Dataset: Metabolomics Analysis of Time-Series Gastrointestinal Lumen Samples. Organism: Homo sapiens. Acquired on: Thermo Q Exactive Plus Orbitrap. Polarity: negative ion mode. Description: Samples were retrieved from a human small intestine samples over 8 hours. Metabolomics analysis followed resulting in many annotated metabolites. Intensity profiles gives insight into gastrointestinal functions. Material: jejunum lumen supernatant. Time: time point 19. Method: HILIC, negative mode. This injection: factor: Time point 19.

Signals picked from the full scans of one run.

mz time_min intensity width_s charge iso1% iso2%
174.952 6.90 6.9e4 2 - - -
314.904 6.90 5.8e4 2 - - -
194.905 6.91 1.3e5 2 - - -
232.924 6.91 6.3e4 2 - - -
115.919 6.91 2.1e5 3 - - -
286.911 6.91 1.8e5 2 - - -
209.933 6.91 1.2e5 2 1 11 45
82.953 6.91 2.0e5 2 - - -
213.879 6.91 2.0e5 3 - - -
212.926 6.91 1.2e5 2 - - -
288.908 6.91 1.2e5 2 - - -
154.849 6.91 9.6e4 3 - - -
268.901 6.91 7.6e4 2 - - -
144.922 6.91 1.1e5 3 - - -
75.007 6.91 1.1e5 1 - - -
156.846 6.91 1.0e5 3 - - -
96.959 6.91 9.9e4 8 - - -
154.867 6.91 9.5e4 4 - - -
215.876 6.91 8.6e4 2 - - -
146.865 6.91 7.8e4 4 - - -
156.864 6.91 6.5e4 4 - - -
155.864 6.92 5.4e5 4 - - -
70.944 6.92 4.9e5 3 - - -
72.942 6.92 3.8e5 3 - - -
166.834 6.92 3.4e5 3 - - -
315.832 6.92 2.5e5 2 1 14 63
96.968 6.92 1.6e5 3 - - -
168.831 6.92 1.5e5 3 - - -
377.084 6.92 1.1e5 7 1 10 31
144.868 6.92 1.0e5 4 - - -
157.861 6.92 9.5e4 4 - - -
74.939 6.92 8.9e4 9 - - -
84.950 6.92 7.0e4 6 - - -
78.957 6.92 6.9e4 3 - - -
162.841 6.92 5.2e5 3 1 14 110
219.844 6.92 3.4e5 7 - - -
161.841 6.92 3.3e5 5 - - -
96.921 6.92 2.8e5 3 - - -
256.821 6.92 2.7e5 7 - - -
258.818 6.92 2.6e5 7 1 14 38
159.844 6.92 2.5e5 4 - - -
253.826 6.92 2.4e5 6 - - -
221.841 6.92 2.0e5 7 - - -
261.812 6.92 1.9e5 6 - - -
228.036 6.92 1.8e5 6 1 8 -
169.833 6.92 1.7e5 5 - - -
464.300 6.92 1.6e5 3 1 29 -
167.835 6.92 1.1e5 5 - - -
232.853 6.92 9.0e4 2 - - -
171.830 6.92 8.6e4 4 - - -
234.850 6.92 7.3e4 2 - - -
330.202 6.92 6.1e4 2 - - -
183.015 6.92 5.8e4 6 - - -
158.845 6.93 2.5e5 8 1 9 -
61.987 6.93 1.3e5 3 - - -
299.865 6.93 1.2e5 7 - - -
127.869 6.93 8.4e4 3 - - -
119.906 6.93 7.9e4 4 - - -
207.836 6.94 5.5e5 3 - - -
205.838 6.94 5.4e5 3 - - -
116.927 6.94 4.0e5 3 - - -
116.002 6.94 2.7e5 3 - - -
152.882 6.94 2.4e5 6 - - -
150.885 6.94 2.2e5 5 - - -
209.833 6.94 1.9e5 3 - - -
117.999 6.94 1.6e5 3 - - -
108.900 6.94 1.4e5 6 - - -
179.839 6.94 1.3e5 3 - - -
125.872 6.94 1.3e5 3 - - -
181.836 6.94 1.3e5 3 - - -
161.848 6.94 8.9e4 3 - - -
504.222 6.94 8.5e4 3 1 23 43
154.879 6.94 8.5e4 6 - - -
211.873 6.94 8.3e4 4 - - -
87.007 6.94 8.0e4 10 - - -
128.998 6.94 6.3e4 3 - - -
176.835 6.95 8.8e4 4 - - -
89.023 6.95 3.7e5 4 - - -
177.912 6.95 2.1e5 6 - - -
221.902 6.96 5.0e5 6 - - -
357.213 6.96 2.8e5 3 1 21 -
172.841 6.96 2.5e5 4 1 17 94
223.899 6.96 1.8e5 6 - - -
393.190 6.96 1.7e5 3 1 20 35
268.800 6.96 1.3e5 5 - - -
75.007 6.96 1.3e5 7 - - -
191.055 6.96 1.3e5 8 - - -
210.841 6.96 1.2e5 5 - - -
208.844 6.96 8.6e4 5 - - -
270.797 6.96 7.8e4 5 - - -
266.803 6.96 7.4e4 4 - - -
179.909 6.96 6.7e4 6 - - -
215.867 6.96 6.0e4 5 - - -
193.813 6.96 2.8e5 6 - - -
123.900 6.96 1.0e5 9 - - -
212.838 6.96 5.9e4 5 - - -
101.023 6.97 8.3e4 15 - - -
182.031 6.98 5.3e5 6 1 5 -
203.081 6.98 2.9e5 2 1 10 -
327.049 6.98 1.1e5 2 - - -
